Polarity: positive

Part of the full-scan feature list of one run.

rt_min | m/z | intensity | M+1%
1.58 | 256.132 | 4.3e1 | -
1.58 | 381.084 | 2.4e1 | -
1.58 | 148.065 | 1.9e1 | -
1.59 | 241.159 | 1.1e1 | -
1.60 | 153.042 | 1.9e1 | -
1.61 | 158.960 | 3.0e1 | -
1.62 | 130.051 | 6.0e1 | -
1.62 | 145.956 | 8.1e0 | -
1.62 | 124.041 | 6.8e0 | -
1.67 | 121.065 | 1.9e1 | -
1.67 | 322.585 | 1.5e1 | -
1.67 | 117.936 | 1.0e1 | -
1.67 | 201.956 | 8.1e0 | -
1.68 | 170.081 | 2.3e1 | -
1.68 | 127.047 | 1.0e1 | -
1.68 | 163.104 | 8.8e0 | -
1.69 | 186.959 | 1.6e1 | -
1.69 | 145.933 | 1.4e1 | -
1.69 | 187.110 | 9.1e0 | -
1.70 | 169.014 | 1.2e1 | -
1.73 | 182.079 | 5.9e1 | -
1.73 | 141.960 | 5.4e1 | -
1.74 | 143.958 | 1.6e1 | -
1.74 | 145.955 | 8.1e0 | -
1.74 | 112.953 | 6.2e0 | -
1.76 | 158.964 | 4.8e1 | -
1.76 | 292.130 | 9.3e0 | -
1.77 | 145.931 | 1.4e1 | -
1.78 | 130.967 | 1.8e1 | -
1.78 | 186.963 | 1.7e1 | -
1.78 | 128.950 | 1.9e1 | -
1.78 | 114.976 | 8.1e0 | -
1.79 | 121.065 | 2.6e1 | -
1.79 | 308.098 | 2.4e1 | -
1.79 | 201.969 | 9.1e0 | -
1.79 | 364.062 | 9.1e0 | -
1.80 | 696.086 | 6.0e1 | -
1.80 | 568.131 | 1.7e1 | -
1.81 | 130.050 | 6.0e1 | -
1.81 | 130.968 | 2.9e1 | -
1.81 | 337.089 | 2.2e1 | -
1.81 | 115.035 | 8.1e0 | -
1.83 | 153.078 | 1.3e1 | -
1.84 | 245.073 | 2.6e1 | -
1.85 | 213.979 | 2.3e1 | -
1.85 | 201.972 | 6.1e0 | -
1.86 | 830.291 | 1.7e1 | -
1.86 | 215.982 | 1.3e1 | -
1.86 | 220.134 | 1.0e1 | -
1.87 | 348.071 | 3.1e1 | -
1.87 | 261.005 | 2.3e1 | -
1.88 | 298.570 | 2.7e1 | -
1.88 | 104.104 | 1.3e1 | -
1.89 | 219.136 | 5.7e1 | -
1.89 | 152.058 | 5.2e1 | -
1.89 | 538.124 | 3.5e1 | -
1.89 | 189.957 | 3.3e1 | -
1.89 | 113.965 | 2.9e1 | -
1.89 | 213.983 | 2.7e1 | -
1.90 | 260.166 | 5.4e1 | -
1.90 | 279.098 | 2.2e1 | -
1.90 | 143.119 | 1.4e1 | -
1.90 | 549.237 | 9.1e0 | -
1.91 | 247.128 | 5.5e1 | -
1.91 | 233.149 | 4.0e1 | -
1.91 | 219.050 | 1.8e1 | -
1.91 | 142.055 | 1.1e1 | -
1.92 | 169.012 | 2.0e1 | -
1.93 | 170.047 | 3.9e1 | -
1.93 | 133.056 | 7.1e0 | -
1.94 | 205.035 | 3.5e1 | -
1.95 | 121.067 | 2.2e1 | -
1.95 | 375.216 | 8.1e0 | -
1.96 | 449.225 | 1.9e1 | -
1.97 | 411.003 | 1.7e1 | -
1.97 | 359.252 | 9.1e0 | -
1.99 | 219.132 | 5.9e1 | -
2.00 | 104.106 | 7.1e0 | -
2.01 | 122.024 | 8.1e0 | -
2.02 | 128.957 | 2.5e1 | -
2.02 | 187.104 | 7.1e0 | -
2.03 | 116.072 | 3.8e1 | -
2.04 | 134.112 | 1.1e1 | -
2.05 | 447.199 | 2.1e1 | -
2.05 | 186.077 | 1.9e1 | -
2.06 | 435.218 | 1.4e1 | -
2.08 | 307.073 | 1.7e1 | -
2.09 | 148.065 | 1.3e1 | -
2.10 | 171.113 | 1.0e1 | -
2.11 | 141.960 | 4.4e1 | -
2.11 | 241.156 | 4.2e1 | -
2.11 | 246.143 | 3.8e1 | -
2.11 | 157.100 | 8.1e0 | -
2.12 | 156.028 | 2.7e1 | -
2.12 | 143.963 | 1.2e1 | -
2.12 | 316.154 | 1.1e1 | -
2.15 | 113.968 | 3.8e1 | -
2.16 | 128.953 | 4.1e1 | -
2.16 | 111.019 | 1.2e1 | -
2.16 | 284.169 | 1.0e1 | -
2.16 | 104.107 | 9.5e0 | -
2.16 | 479.097 | 7.0e0 | -
2.16 | 151.040 | 1.3e1 | -
2.16 | 464.087 | 1.0e1 | -
2.17 | 114.972 | 1.1e1 | -
2.18 | 322.083 | 1.3e1 | -
2.18 | 148.061 | 1.3e1 | -
2.19 | 145.938 | 1.2e1 | -
2.20 | 570.129 | 2.3e1 | -
2.20 | 156.966 | 9.1e0 | -
2.21 | 173.080 | 1.7e1 | -
2.22 | 150.056 | 3.8e1 | -
2.22 | 307.076 | 1.5e1 | -
2.22 | 115.965 | 7.6e0 | -
2.22 | 189.126 | 2.4e1 | -
2.24 | 153.044 | 1.4e1 | -
2.24 | 112.966 | 7.5e0 | -
2.25 | 145.050 | 9.1e0 | -
2.26 | 160.076 | 5.6e1 | -
2.26 | 151.093 | 1.3e1 | -
2.26 | 318.179 | 1.2e1 | -
2.27 | 296.128 | 5.4e1 | -
2.27 | 209.048 | 2.8e1 | -
2.27 | 335.136 | 2.4e1 | -
2.27 | 120.081 | 1.1e1 | -
2.27 | 121.030 | 1.1e1 | -
2.27 | 317.173 | 1.0e1 | -
2.27 | 112.959 | 8.1e0 | -
2.28 | 145.934 | 1.7e1 | -
2.30 | 356.017 | 2.0e1 | -
2.30 | 322.088 | 1.2e1 | -
2.30 | 496.214 | 8.1e0 | -
2.31 | 388.223 | 3.7e1 | -
2.31 | 383.182 | 1.5e1 | -
2.32 | 132.104 | 1.0e1 | -
2.33 | 346.197 | 3.7e1 | -
2.33 | 286.145 | 5.1e1 | -
2.33 | 147.080 | 1.1e1 | -
2.34 | 203.057 | 1.7e1 | -
2.35 | 243.046 | 7.1e0 | -
2.36 | 162.021 | 1.5e1 | -
2.37 | 215.141 | 4.8e1 | -
2.37 | 158.004 | 1.7e1 | -
2.37 | 317.183 | 1.6e1 | -
2.37 | 166.084 | 1.5e1 | -
2.38 | 128.952 | 3.7e1 | -
2.38 | 218.156 | 1.9e1 | -
2.38 | 359.229 | 1.2e1 | -
2.39 | 159.956 | 7.1e0 | -
2.40 | 321.094 | 3.1e1 | -
2.41 | 535.131 | 3.1e1 | -
2.43 | 113.965 | 4.8e1 | -
2.43 | 328.195 | 2.2e1 | -
2.44 | 391.212 | 8.1e0 | -
2.44 | 102.014 | 7.1e0 | -
2.47 | 348.175 | 2.7e1 | -
2.47 | 405.203 | 7.1e0 | -
2.48 | 145.930 | 1.0e1 | -
2.48 | 391.192 | 9.1e0 | -
2.49 | 362.193 | 1.9e1 | -
2.49 | 111.987 | 1.0e1 | -
2.49 | 286.177 | 4.7e1 | -
2.49 | 215.139 | 3.3e1 | -
2.49 | 116.072 | 2.4e1 | -
2.49 | 332.192 | 9.1e0 | -
2.50 | 112.954 | 8.1e0 | -
2.51 | 376.176 | 2.7e1 | -
2.52 | 180.089 | 1.7e1 | -
2.55 | 103.055 | 5.0e1 | -
2.55 | 168.089 | 2.9e1 | -
2.55 | 549.151 | 2.7e1 | -
2.55 | 107.052 | 1.8e1 | -
2.55 | 132.049 | 8.1e0 | -
2.56 | 398.152 | 2.3e1 | -
2.56 | 188.044 | 1.9e1 | -
2.58 | 745.365 | 4.7e1 | -
2.59 | 111.020 | 1.7e1 | -
2.59 | 158.003 | 1.4e1 | -
2.60 | 141.961 | 4.1e1 | -
2.60 | 112.960 | 8.3e0 | -
2.60 | 433.226 | 8.1e0 | -
2.60 | 435.173 | 2.6e1 | -
2.60 | 206.049 | 2.2e1 | -
2.61 | 215.147 | 2.1e1 | -
2.61 | 143.121 | 1.4e1 | -
2.62 | 332.180 | 3.5e1 | -
2.62 | 317.180 | 3.5e1 | -
2.63 | 252.073 | 2.4e1 | -
2.63 | 200.136 | 1.3e1 | -
2.63 | 268.103 | 1.1e1 | -
2.65 | 195.126 | 4.9e1 | -
2.65 | 157.135 | 2.7e1 | -
2.65 | 186.962 | 2.5e1 | -
2.66 | 113.962 | 4.3e1 | -
2.66 | 171.070 | 2.0e1 | -
2.66 | 139.033 | 9.5e0 | -
2.67 | 389.205 | 1.3e1 | -
2.67 | 159.963 | 9.1e0 | -
2.69 | 113.965 | 4.0e1 | -
2.71 | 115.965 | 1.5e1 | -
